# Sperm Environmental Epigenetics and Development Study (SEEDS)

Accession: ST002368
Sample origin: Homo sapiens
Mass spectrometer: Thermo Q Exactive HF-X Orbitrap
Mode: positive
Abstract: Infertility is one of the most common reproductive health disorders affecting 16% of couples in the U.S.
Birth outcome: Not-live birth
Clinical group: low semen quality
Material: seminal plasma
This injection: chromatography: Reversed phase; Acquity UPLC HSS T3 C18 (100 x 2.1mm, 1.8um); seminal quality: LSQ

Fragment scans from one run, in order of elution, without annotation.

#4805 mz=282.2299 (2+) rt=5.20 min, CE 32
# vs, >70%
282.2260,300.0620
# s, 30-70%
273.7192,285.0110
# m, 10-30%
72.0812,84.0811,112.1123,250.1840,250.6883,253.8811,284.0297,301.0623,336.2548,435.3189
# w, <10%
58.0653,63.1120,110.0714,222.1549,227.1779,264.7145,266.3956,268.9263,268.9850,273.1927,274.2164,491.3189,533.3682

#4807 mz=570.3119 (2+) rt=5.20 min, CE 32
# vs, >70%
570.3121
# s, 30-70%
129.1024,505.7917
# m, 10-30%
84.0445,84.0810,86.0965,110.0717,116.0710,506.2900,561.3060,561.8109
# w, <10%
101.0713,112.0878,126.0551,130.0494,132.1023,193.0997,201.1254,204.0851,278.1521,306.1489,434.2657,442.2825,512.7798,538.8004,565.2670,565.5074,771.4545

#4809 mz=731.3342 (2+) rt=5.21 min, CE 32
# vs, >70%
110.0716,704.3177,722.3340
# s, 30-70%
129.1020,201.1237,671.3080,671.8156,689.3221,704.8041,713.3218,722.8147
# m, 10-30%
101.0711,156.0769,185.1662,213.0919,231.0989,253.0937,650.3107,662.3138,673.0890,683.3104,689.8192,695.3050,713.8256,860.4152,897.0863,897.4318,903.1046

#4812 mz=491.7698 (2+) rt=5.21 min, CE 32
# vs, >70%
116.0707
# s, 30-70%
129.1024,491.7697
# m, 10-30%
70.0653,84.0809,86.0965,240.1339,420.2408,434.2374,867.4680
# w, <10%
84.0444,117.0736,152.1438,186.0879,195.1138,216.1341,222.1236,229.1554,411.7255,420.7397,425.7262,434.7410,441.2115,483.2594,569.3041,628.3450,754.3841,868.4713

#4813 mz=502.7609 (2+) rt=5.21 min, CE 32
# vs, >70%
502.7603
# s, 30-70%
116.0705
# m, 10-30%
70.0651,84.0809,86.0963,129.1024,445.2281
# w, <10%
72.0806,83.3000,84.0443,110.0709,131.1169,138.0538,139.0855,147.0766,240.1336,431.2401,431.7335,436.2150,445.7278,650.3210,665.3441,748.3680,765.3834,776.3658,861.4465,889.4547,890.4370

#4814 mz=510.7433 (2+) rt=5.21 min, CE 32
# vs, >70%
510.7447
# m, 10-30%
86.0963,396.6679,439.2118,462.2197
# w, <10%
72.0808,84.0443,84.0804,110.0719,129.1030,201.1244,261.0599,335.0979,367.6718,373.6676,374.1701,397.1655,405.6732,424.2076,430.2114,430.7163,439.7176,453.2094,462.7182,478.3591,495.7403,501.7287,502.2330

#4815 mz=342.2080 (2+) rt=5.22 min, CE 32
# vs, >70%
72.0809
# s, 30-70%
129.1024,197.1287,261.1558
# m, 10-30%
84.0809,86.0965,130.0867,147.1129,226.1185,244.1300,324.1929,360.2240,459.2915
# w, <10%
55.0546,84.0446,129.0658,171.1500,198.1273,199.1439,209.0919,214.1191,225.1246,230.1499,243.1446,262.1581,296.1961,361.2266,460.2986

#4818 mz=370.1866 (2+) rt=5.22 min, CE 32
# vs, >70%
352.6684,361.1826,361.6754,370.1867
# s, 30-70%
84.0809,297.1526,353.1627
# m, 10-30%
112.1120,129.1023,129.1396,135.1169,147.1162,161.1316,240.1137,253.1220,288.1347,288.6356,296.6629,297.6542,343.6636,344.1527,344.6484,352.1781,353.6618,355.1748,362.1802
# w, <10%
86.0962,109.1015

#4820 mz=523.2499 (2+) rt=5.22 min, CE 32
# vs, >70%
406.2067,629.2650
# s, 30-70%
120.0655,189.0874,207.0977,363.6614,839.4030
# m, 10-30%
86.0966,87.0556,102.0550,130.0498,171.0761,183.1497,216.0983,244.0938,315.1334,355.1482,397.6945,406.7072,463.7219,505.2411,515.2206,601.2660,612.2330,630.2704,811.4065,840.4116
# w, <10%
349.6634

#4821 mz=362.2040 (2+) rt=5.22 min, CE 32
# vs, >70%
170.0603
# s, 30-70%
110.0715,129.1025,132.0811
# m, 10-30%
84.0446,84.0811,86.0964,102.0551,130.0479,147.0763,159.0918,166.0625,171.0644,189.5999,216.1348,237.1348,356.1815,356.5160,362.2004,399.7094,449.2392
# w, <10%
72.0808,144.0807,203.5991,220.1096,258.1091,449.7468,491.2501

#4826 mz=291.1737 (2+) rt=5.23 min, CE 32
# vs, >70%
86.0966
# s, 30-70%
110.0713,269.1603
# m, 10-30%
157.1338,218.8686,249.0987,337.1609,380.1929,468.2568
# w, <10%
84.0805,112.1128,156.0777,185.1276,204.0773,219.8743,220.8864,248.1150,248.9526,251.1488,259.1149,260.9846,261.8896,270.1581,277.9253,302.7740,379.2081,397.2207,469.2556

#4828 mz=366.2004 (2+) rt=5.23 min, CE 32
# vs, >70%
129.1025
# s, 30-70%
84.0809,86.0965,131.0818,242.1140,366.2002
# m, 10-30%
84.0445,132.1027,214.1191,240.1351,260.1972,348.6823,357.6880,490.2903
# w, <10%
58.0651,60.0446,68.0498,70.0294,86.0602,87.0550,147.1129,155.0820,181.0606,309.6585,343.1717,349.1818,357.1956,358.1878

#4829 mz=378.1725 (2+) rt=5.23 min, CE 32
# vs, >70%
84.0811
# s, 30-70%
129.1024,369.6729
# m, 10-30%
53.8178,88.5146,110.0708,166.3694,755.3228

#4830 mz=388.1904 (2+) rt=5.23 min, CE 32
# vs, >70%
84.0814,86.0963,110.0704
# s, 30-70%
69.5084,453.9035

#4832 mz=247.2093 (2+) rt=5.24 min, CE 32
# vs, >70%
238.6961
# m, 10-30%
58.0653,84.0808,85.0286,112.1122,210.1677,239.1982,365.2787
# w, <10%
84.9598,86.0319,98.0963,129.1053,129.1399,130.1122,130.6136,144.1096,159.1161,161.0973,188.1013,201.1622,210.6680,233.0359,235.2007,275.2003,348.2533,366.2840,419.3247,436.3512

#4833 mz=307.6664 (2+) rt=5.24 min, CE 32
# vs, >70%
70.0656,164.1080,302.8022
# s, 30-70%
93.0701,111.0830,386.1786,390.2921

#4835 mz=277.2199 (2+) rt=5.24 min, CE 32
# vs, >70%
129.1388,203.2231
# s, 30-70%
112.1123
# m, 10-30%
84.0809,218.8692,235.1699,250.6986,259.2087,268.2155,277.2219,297.1837,315.1963
# w, <10%
58.0656,81.0702,95.0860,130.1412,132.0807,143.0030,171.1168,199.1109,201.1299,204.2272,220.8818,241.6882,250.2057,259.7087,268.7148,333.2045

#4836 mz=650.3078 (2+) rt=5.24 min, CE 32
# vs, >70%
650.3085
# s, 30-70%
201.1235
# m, 10-30%
110.0715
# w, <10%
129.1022,130.0650,141.1024,156.1021,175.1192,183.1134,229.1182,253.0929,421.7171,462.2454,536.2533,536.7549,577.2649,586.2612,586.7596,590.3414,592.7938,641.3033,641.7996,642.2970,705.3686,710.2805,714.3306,842.4289,1071.5024

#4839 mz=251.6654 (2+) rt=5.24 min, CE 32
# vs, >70%
86.0964
# s, 30-70%
129.1023,240.1338
# m, 10-30%
84.0804,138.0529,154.0849,206.9804,236.9926,371.2318,389.2408
# w, <10%
56.9537,57.9055,69.0703,87.1007,112.1130,130.1064,139.0880,147.1121,177.0567,188.9706,218.9803,222.1231,241.1381,251.6644,258.1461,260.1988,372.2258,390.2339

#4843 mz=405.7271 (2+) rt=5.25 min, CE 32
# vs, >70%
201.1236
# s, 30-70%
86.0965,110.0715,405.7270
# m, 10-30%
88.0393,229.1178,284.1721,582.3367
# w, <10%
84.0811,87.0554,129.1022,130.0867,141.1020,147.1130,156.0763,156.1023,158.0928,183.1138,186.0881,202.1272,251.1506,266.1608,343.1592,348.2137,397.2498,468.2954,565.3107,583.3268

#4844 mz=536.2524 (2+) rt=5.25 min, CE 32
# vs, >70%
110.0715,536.2529
# m, 10-30%
84.0809,129.1024,253.0933,421.7171,422.2184,462.2437,527.2483,527.7418,590.3417,705.3681
# w, <10%
84.0446,86.0965,87.0553,88.0395,112.0874,115.0869,130.0657,175.1195,185.1647,225.0970,235.0822,349.1230,357.6695,472.2052,528.2400,577.2755

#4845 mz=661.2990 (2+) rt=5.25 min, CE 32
# vs, >70%
661.2993
# m, 10-30%
597.2520
# w, <10%
110.0715,129.1025,175.1196,201.1235,253.0925,293.1589,365.1422,408.1859,424.1949,462.2484,480.1697,539.7379,540.2373,588.2497,588.7473,590.3417,597.7490,603.7864,604.2792,652.2931,652.7913,653.2869,714.3322,732.2610,842.4277,879.9007

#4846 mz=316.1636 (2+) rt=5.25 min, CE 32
# vs, >70%
120.0808
# s, 30-70%
85.0285,156.0769
# m, 10-30%
110.0717,137.0600,211.0985
# w, <10%
55.7374,60.0815,80.8105,84.0449,86.0963,104.2443,118.1235,129.1382,235.1131,239.0911,249.0976,257.1013,299.0920,302.0546,302.7897,321.5409,342.3289,484.2448

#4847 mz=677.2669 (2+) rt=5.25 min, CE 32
# vs, >70%
677.2693
# s, 30-70%
654.7531,655.2546,668.2629
# m, 10-30%
110.0715,130.0662,170.0602,201.1240,426.6625,529.2926,546.3176,632.7577,645.7502,646.2489,646.7449,649.1667,655.7555,668.7633,705.3679
# w, <10%
175.1198,397.0803,418.2284,448.6749,604.1973,621.1684,633.2577,661.3484,667.7570

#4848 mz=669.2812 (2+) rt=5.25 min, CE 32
# vs, >70%
669.2816
# s, 30-70%
647.2682
# m, 10-30%
110.0716,418.6788,638.2643,647.7692,660.2764,660.7715
# w, <10%
129.1016,130.0667,291.0383,324.6140,387.0685,398.1375,409.6752,419.1762,424.1498,440.6843,574.2126,583.2173,589.7546,590.3220,596.2269,605.2307,605.7210,638.7620,651.7700,661.2739

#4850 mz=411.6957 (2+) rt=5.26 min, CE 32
# vs, >70%
86.0969
# s, 30-70%
60.0451,106.0494,110.0716,129.1029,129.2991,144.6023,156.1628,194.0554,283.6625,393.0981,757.9608

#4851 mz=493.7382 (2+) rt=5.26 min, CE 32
# vs, >70%
110.0715,493.7384
# s, 30-70%
112.1122,129.1387,365.2814
# m, 10-30%
70.0652,84.0445,84.0808,86.0966,98.0963,116.0711,129.1022,130.0501,147.0769,161.0956,261.0616,275.2017,284.1367,306.1555,348.2557,419.3266,452.2269
# w, <10%
101.0713,170.0815,257.1942,267.1009,462.7348,475.4078

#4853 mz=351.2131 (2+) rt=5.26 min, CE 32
# vs, >70%
263.0592
# s, 30-70%
72.0808,86.0962,129.1030,261.1568,315.0634,319.0736,333.0768
# m, 10-30%
60.5794,84.0446,84.0808,113.4221,125.2651,129.1369,161.1579,171.1507,176.9693,197.1278,215.1405,218.8704,336.9354,360.2235,506.2310

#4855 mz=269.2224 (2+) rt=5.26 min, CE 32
# vs, >70%
260.7092,269.2221
# s, 30-70%
112.1121
# m, 10-30%
58.0654,84.0810,251.7022,260.2133,261.2111,335.2242,409.3060
# w, <10%
63.5795,69.5830,81.0699,95.2060,98.0968,128.1143,129.1396,133.1018,147.6021,223.1748,242.7027,252.2071,391.2930,480.3756

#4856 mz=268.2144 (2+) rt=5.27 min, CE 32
# vs, >70%
268.2144
# s, 30-70%
58.0654,84.0808,112.1119,259.7032
# m, 10-30%
81.0699,85.0283,86.0318,87.0335,129.1392,209.0739,209.6564,218.1703,250.6971,259.2100,260.2074,260.7094
# w, <10%
79.3295,127.1205,403.1285

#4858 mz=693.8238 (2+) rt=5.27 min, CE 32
# vs, >70%
693.8264
# m, 10-30%
110.0715,129.1025,201.1235,871.4172
# w, <10%
141.1025,253.0917,319.1402,465.2365,581.2742,581.5997,641.3015,641.8032,669.3255,669.5784,677.3686,679.8300,680.0814,680.3317,684.5781,684.8252,685.3153,688.8334,689.0836,689.3379,792.4004,871.9073,929.4683

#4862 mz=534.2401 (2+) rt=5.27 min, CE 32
# vs, >70%
534.2426
# s, 30-70%
84.0810,110.0715,129.1022
# m, 10-30%
84.0444,86.0962,120.0812,483.7153
# w, <10%
101.0715,102.0556,129.0665,130.1063,136.0766,156.0778,166.0609,167.0846,186.0910,222.1268,235.1204,240.1328,319.1430,420.2367,420.7405,434.7335,484.2213,525.7281,526.2477,528.2537

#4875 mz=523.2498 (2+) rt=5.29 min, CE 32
# vs, >70%
110.0715,120.0810,129.1024
# s, 30-70%
84.0446,84.0809,86.0966,526.2589
# m, 10-30%
101.0710,105.0660,129.0694,136.0759,156.0760,157.0982,166.0611,185.0923,186.0879,216.0991,235.1195,240.1348,319.1396,420.2417,434.2347,477.7324,478.2322,526.7597,581.2796,581.6052,599.7874

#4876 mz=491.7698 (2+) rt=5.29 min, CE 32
# vs, >70%
116.0707
# s, 30-70%
129.1025,491.7704
# m, 10-30%
70.0653,84.0808,86.0964,240.1346,420.2419,434.2409,867.4683
# w, <10%
72.0808,84.0451,110.0714,117.0742,152.1446,186.0879,195.1140,222.1242,229.1557,354.1798,411.7288,416.7213,420.7386,425.7242,434.7382,628.3438,754.3872,868.4709

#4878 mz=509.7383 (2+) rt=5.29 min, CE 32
# vs, >70%
72.0809,84.0445,102.0551,129.1024,509.7371
# s, 30-70%
84.0807,130.0502,240.1337,259.0928,355.1613,361.2092,760.3846
# m, 10-30%
101.0706,118.0863,226.1192,233.1120,239.1497,241.0822,244.1278,337.1525,383.1555,400.1829,445.2144,451.2016,471.2514,472.2428,489.2657,754.3362

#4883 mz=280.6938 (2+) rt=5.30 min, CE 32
# vs, >70%
299.0616
# m, 10-30%
283.0291
# w, <10%
70.0652,72.0805,73.0465,116.0701,136.0753,137.0782,139.0497,150.0280,238.9510,248.9009,248.9663,249.1763,249.6817,265.0194,266.9227,266.9992,272.1808,334.2369

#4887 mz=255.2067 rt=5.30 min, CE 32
# vs, >70%
112.1123,225.0450
# s, 30-70%
84.9601,93.9608,129.0712,129.1388,160.9000,161.0977,189.0927,196.9185,212.1384,223.0639,227.0240,237.0807,240.9412,241.0387
# m, 10-30%
143.8540

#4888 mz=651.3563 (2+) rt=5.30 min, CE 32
# vs, >70%
110.0713,185.1649
# s, 30-70%
129.1024,136.0759,201.1234,755.5939
# m, 10-30%
101.0706,102.0544,130.0497,140.0703,147.0769,202.1252,203.1009,213.1585,231.0976,310.1407,641.7972,642.2976,706.3420,727.8334,728.0898,728.3504,744.5859,751.0820,751.3446,755.3369,755.8492,756.0981

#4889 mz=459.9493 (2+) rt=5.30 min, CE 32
# vs, >70%
86.0965
# s, 30-70%
70.0652,72.0808,84.0444,110.0715,504.5782
# m, 10-30%
84.0807,101.0707,102.0552,129.1025,130.0502,136.0752,185.1634,187.1438,215.1402,251.0347,269.0453,297.0396,432.1066,478.1168
# w, <10%
129.0658,147.0767,197.1292,223.0389,504.9052,575.2835,575.5316,756.3465

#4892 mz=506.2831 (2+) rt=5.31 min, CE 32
# vs, >70%
70.0652,86.0965,129.1024
# s, 30-70%
72.0811,84.0448,84.0805,110.0713,116.0710
# m, 10-30%
99.0566,101.0717,102.0547,120.0808,209.0997,215.7976,302.7889,570.9512
# w, <10%
87.1006,203.1028,353.0305,397.4873

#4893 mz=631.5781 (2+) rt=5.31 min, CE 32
# vs, >70%
110.0711,761.3815,761.7204
# s, 30-70%
129.1024,762.0483,798.3975
# m, 10-30%
102.0551,130.0499,131.1187,136.0769,147.0765,183.1127,185.0924,185.1635,195.0846,201.1244,203.1029,226.1234,231.0986,242.1496,608.8335,622.8151,627.0677,627.3291,627.5664,712.6372,717.6554,730.3193

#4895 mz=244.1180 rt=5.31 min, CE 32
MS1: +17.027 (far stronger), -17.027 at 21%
# vs, >70%
198.1124,244.1214
# s, 30-70%
142.0502,169.0860
# m, 10-30%
229.9342
# w, <10%
63.9024,69.0703,70.0665,85.0286,86.0970,108.0605,130.0506,181.9187,185.9089,198.1510,218.8761

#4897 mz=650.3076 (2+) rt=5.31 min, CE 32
# vs, >70%
650.3036
# s, 30-70%
110.0714,185.1650
# m, 10-30%
101.0714,102.0545,129.1023,130.0496,136.0755,140.0701,147.0762,201.1230,213.1610,752.3728,755.3481,755.5860,755.8503,789.0510,789.3845,795.0493,795.3898
# w, <10%
186.1671,203.1038,231.0975,751.3412,759.8429,788.1161,789.7218,832.7623

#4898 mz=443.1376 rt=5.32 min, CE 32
# vs, >70%
443.1375
# w, <10%
70.0655,72.0808,84.0442,84.0805,110.0716,129.1027,231.0640,249.0756,281.0769,407.1225,425.1251

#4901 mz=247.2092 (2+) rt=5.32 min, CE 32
# vs, >70%
238.6960
# s, 30-70%
239.1973
# m, 10-30%
58.0654,84.0808,112.1122,210.1671,365.2796
# w, <10%
84.9592,85.0283,86.0313,98.0961,99.0801,130.1121,136.0753,143.1023,144.1089,184.9106,188.1018,188.6512,201.1621,209.1595,216.4787,230.5563,232.9241,275.1999,348.2511,366.2832,436.3526

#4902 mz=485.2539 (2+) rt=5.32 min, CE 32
# vs, >70%
201.1235,485.2538
# s, 30-70%
86.0965,229.1185
# m, 10-30%
84.0807,110.0716,129.1025,225.0976,371.1965,628.3094,741.3929
# w, <10%
130.0863,141.1023,147.1129,156.1019,183.1120,202.1256,258.1464,267.1101,275.1707,354.1428,386.2048,427.7409,478.9259,479.2591,541.2696,629.3030,742.3862

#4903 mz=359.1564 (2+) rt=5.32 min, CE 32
# vs, >70%
72.0812,433.2047
# s, 30-70%
70.0654,84.0444,84.0812,88.0396,184.0896,302.7956
# m, 10-30%
58.1313,103.9303,122.3295,125.9460,129.1034,152.0711,215.8231,448.6127

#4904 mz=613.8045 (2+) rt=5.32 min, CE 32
# vs, >70%
86.0965,756.3643
# s, 30-70%
110.0715,129.1023,604.8010,756.8544
# m, 10-30%
101.0710,102.0548,129.0676,147.1123,187.1443,195.0849,197.1292,215.1395,240.0883,310.2095,355.1248,605.3029,628.3119,757.3505,812.8987,813.4099
# w, <10%
147.0765,173.1264,225.0979,240.1382,504.5764,542.5978

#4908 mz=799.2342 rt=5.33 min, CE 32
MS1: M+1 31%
# vs, >70%
799.2249
# m, 10-30%
84.0443,84.0806,86.0959,102.0543,110.0711
# w, <10%
126.8345,138.0559

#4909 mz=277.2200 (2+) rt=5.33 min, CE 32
# vs, >70%
112.1122,129.1380,203.2240
# s, 30-70%
124.9916,143.0025,218.8693,235.1727,262.9840
# m, 10-30%
84.0808,84.9599,205.0017,205.9891,208.8829,236.8785,248.9940,262.8937,268.7180,302.8020

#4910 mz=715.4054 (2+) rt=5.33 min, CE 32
# vs, >70%
129.1024,706.8932
# s, 30-70%
110.0711,706.3889,707.3860
# m, 10-30%
101.0705,102.0545,130.0494,140.0707,147.0759,184.1075,186.1224,212.1025,216.0977,240.1339,260.1625,302.7682,536.6641,662.3007,663.2997,701.3546,731.4009,900.3866,1031.9758
